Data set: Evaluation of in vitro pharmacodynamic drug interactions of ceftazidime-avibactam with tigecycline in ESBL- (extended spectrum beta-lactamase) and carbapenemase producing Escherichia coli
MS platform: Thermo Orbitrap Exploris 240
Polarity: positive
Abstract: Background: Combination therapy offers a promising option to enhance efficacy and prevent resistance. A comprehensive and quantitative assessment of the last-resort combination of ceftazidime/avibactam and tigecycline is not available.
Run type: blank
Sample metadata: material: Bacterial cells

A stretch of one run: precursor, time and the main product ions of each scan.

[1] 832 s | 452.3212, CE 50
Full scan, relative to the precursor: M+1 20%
strong (>30%): 51.337 79.917 134.524 155.070 228.402 228.431 395.471

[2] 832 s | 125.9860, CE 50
strong (>30%): 93.962 102.939 108.044

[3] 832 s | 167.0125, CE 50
strong (>30%): 84.960 121.084 139.123
medium (5-30%): 45.911 104.057 148.961

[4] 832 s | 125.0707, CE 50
strong (>30%): 53.288 80.612 82.614 108.996 125.071

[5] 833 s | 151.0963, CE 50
strong (>30%): 59.761 80.440 80.446 82.463

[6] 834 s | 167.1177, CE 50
strong (>30%): 121.084
medium (5-30%): 61.092 84.960 116.143

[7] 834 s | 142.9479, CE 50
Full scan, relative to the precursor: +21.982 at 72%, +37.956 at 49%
strong (>30%): 45.888 63.562 68.091 68.587 94.509 94.745 112.651

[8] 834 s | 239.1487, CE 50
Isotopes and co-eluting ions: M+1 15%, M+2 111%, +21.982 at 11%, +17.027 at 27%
strong (>30%): 50.154 68.951 75.106 77.224 79.911 89.457 95.365 112.778 228.431

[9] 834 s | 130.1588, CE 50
strong (>30%): 84.044 84.081
medium (5-30%): 130.158

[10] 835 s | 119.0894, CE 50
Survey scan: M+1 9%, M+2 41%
strong (>30%): 119.090

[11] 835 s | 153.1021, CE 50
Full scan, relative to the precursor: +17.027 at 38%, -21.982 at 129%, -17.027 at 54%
strong (>30%): 47.305 100.384 105.827 151.076 153.102

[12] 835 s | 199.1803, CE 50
strong (>30%): 60.016 74.096 89.970 147.087 196.902

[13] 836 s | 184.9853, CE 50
strong (>30%): 43.706 51.064 54.621 62.063 64.119 66.440 68.718 71.410 94.608 147.194

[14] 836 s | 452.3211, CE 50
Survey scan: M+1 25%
strong (>30%): 89.094 155.070 235.920 403.338

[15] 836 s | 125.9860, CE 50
strong (>30%): 44.133 50.971 65.777 84.960

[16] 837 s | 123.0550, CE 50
strong (>30%): 123.055
medium (5-30%): 47.823 49.097 52.655 53.852 60.958 76.360

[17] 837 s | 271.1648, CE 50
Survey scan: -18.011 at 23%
strong (>30%): 56.369 70.065 79.044 97.916 157.427 228.424

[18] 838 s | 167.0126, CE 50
strong (>30%): 77.951 84.960 108.977 121.084 139.123

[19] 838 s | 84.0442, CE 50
strong (>30%): 56.049 84.044

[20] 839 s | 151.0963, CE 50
strong (>30%): 42.245 54.079 57.786 62.577 70.774

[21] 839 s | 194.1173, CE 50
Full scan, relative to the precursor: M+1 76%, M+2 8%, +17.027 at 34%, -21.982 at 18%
strong (>30%): 135.044 194.117
medium (5-30%): 91.093 107.049

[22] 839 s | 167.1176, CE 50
strong (>30%): 43.598 54.219 63.626 78.188 84.959 95.707 121.084 139.123

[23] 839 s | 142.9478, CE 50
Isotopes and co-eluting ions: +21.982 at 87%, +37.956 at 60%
strong (>30%): 45.361 46.123 54.121 139.647

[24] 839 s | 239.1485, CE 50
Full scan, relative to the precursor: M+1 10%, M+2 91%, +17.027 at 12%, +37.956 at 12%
strong (>30%): 228.417
medium (5-30%): 71.501 78.301 110.517 115.509 127.349 172.799 219.363

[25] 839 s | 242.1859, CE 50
strong (>30%): 173.844 225.160 228.404 228.433
medium (5-30%): 74.122 105.553 113.106

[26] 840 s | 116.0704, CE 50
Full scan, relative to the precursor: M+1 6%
strong (>30%): 70.065
medium (5-30%): 116.070

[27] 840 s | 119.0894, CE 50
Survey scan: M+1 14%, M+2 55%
strong (>30%): 48.000 58.065 73.084 93.917 119.090

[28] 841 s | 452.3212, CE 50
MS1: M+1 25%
strong (>30%): 79.679 128.330 155.070 228.400 228.424

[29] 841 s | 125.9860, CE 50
strong (>30%): 46.308 49.395 62.526 82.360

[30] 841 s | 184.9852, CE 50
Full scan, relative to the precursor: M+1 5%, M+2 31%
strong (>30%): 71.622 75.655 94.461 94.586 111.895 122.307

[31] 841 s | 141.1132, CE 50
strong (>30%): 41.772 42.034 47.486 53.249 66.548 72.081 90.440 115.622 135.622

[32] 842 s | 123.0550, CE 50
strong (>30%): 80.049 123.055
medium (5-30%): 59.518 103.126 113.286 114.418

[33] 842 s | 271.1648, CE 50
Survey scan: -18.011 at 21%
strong (>30%): 54.995 60.474 81.284 87.480 140.347 228.431

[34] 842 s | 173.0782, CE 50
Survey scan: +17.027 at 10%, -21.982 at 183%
strong (>30%): 57.643 70.143 73.107 87.224 126.843

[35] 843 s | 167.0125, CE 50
strong (>30%): 92.551 121.084 122.212 139.124
medium (5-30%): 143.934

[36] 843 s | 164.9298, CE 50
strong (>30%): 69.022 69.224

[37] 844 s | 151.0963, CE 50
strong (>30%): 47.537 47.927 58.189 67.377

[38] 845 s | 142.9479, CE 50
strong (>30%): 42.668 50.533 80.385 127.392

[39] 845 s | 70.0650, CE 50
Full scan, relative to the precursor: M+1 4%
strong (>30%): 70.065
weak (<5%): 44.819

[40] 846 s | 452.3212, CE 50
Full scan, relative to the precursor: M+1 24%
strong (>30%): 89.060 125.138 128.151 181.126 256.832

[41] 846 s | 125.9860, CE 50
strong (>30%): 50.747 54.469 76.167

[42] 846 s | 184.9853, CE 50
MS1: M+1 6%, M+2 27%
strong (>30%): 44.442 54.716 76.172 78.711 96.349 104.720 158.692

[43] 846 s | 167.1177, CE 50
strong (>30%): 52.138 54.558 55.794 104.058 121.084 139.123 146.578

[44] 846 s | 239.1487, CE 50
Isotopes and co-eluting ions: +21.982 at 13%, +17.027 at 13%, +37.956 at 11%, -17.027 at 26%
strong (>30%): 51.866 55.965 71.342 77.848 82.592 153.112 165.150 228.406

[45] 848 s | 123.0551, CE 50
strong (>30%): 58.763 62.137 73.643 78.319 117.055 123.056

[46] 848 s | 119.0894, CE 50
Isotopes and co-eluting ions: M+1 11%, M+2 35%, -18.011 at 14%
strong (>30%): 75.258 80.972 86.827 88.426

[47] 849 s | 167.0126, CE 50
strong (>30%): 42.528 115.394 121.084
medium (5-30%): 41.504 48.618 60.454 85.469 107.849 141.801

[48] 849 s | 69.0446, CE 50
strong (>30%): 69.045
medium (5-30%): 59.872 62.056

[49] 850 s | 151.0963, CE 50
strong (>30%): 81.389 90.732 103.022 128.498 138.610

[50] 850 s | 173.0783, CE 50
strong (>30%): 61.957 66.764 77.007 97.548

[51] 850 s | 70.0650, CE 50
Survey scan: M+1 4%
strong (>30%): 70.065

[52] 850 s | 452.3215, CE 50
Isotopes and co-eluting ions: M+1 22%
strong (>30%): 67.239 89.060 228.412 299.801 409.031
medium (5-30%): 70.457 398.512

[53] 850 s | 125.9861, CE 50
strong (>30%): 44.968 45.555 48.534 49.876 61.250 93.253 94.599

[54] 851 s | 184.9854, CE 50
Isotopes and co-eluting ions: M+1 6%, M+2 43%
strong (>30%): 50.308 74.984 105.070

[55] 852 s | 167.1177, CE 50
strong (>30%): 121.084 125.055 167.117
medium (5-30%): 139.122

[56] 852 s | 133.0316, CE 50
strong (>30%): 61.011 87.027 87.100 133.031
medium (5-30%): 86.096

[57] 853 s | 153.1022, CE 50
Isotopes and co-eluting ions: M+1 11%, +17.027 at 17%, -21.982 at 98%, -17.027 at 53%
strong (>30%): 65.713 65.824 75.911 81.265 96.725 106.953

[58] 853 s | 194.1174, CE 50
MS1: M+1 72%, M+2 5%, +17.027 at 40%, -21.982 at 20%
strong (>30%): 58.065 135.044 194.117
medium (5-30%): 118.013

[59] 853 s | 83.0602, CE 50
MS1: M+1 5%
strong (>30%): 83.060
medium (5-30%): 42.034

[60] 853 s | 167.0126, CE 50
strong (>30%): 49.898 84.959 89.107 121.084 139.122 142.172
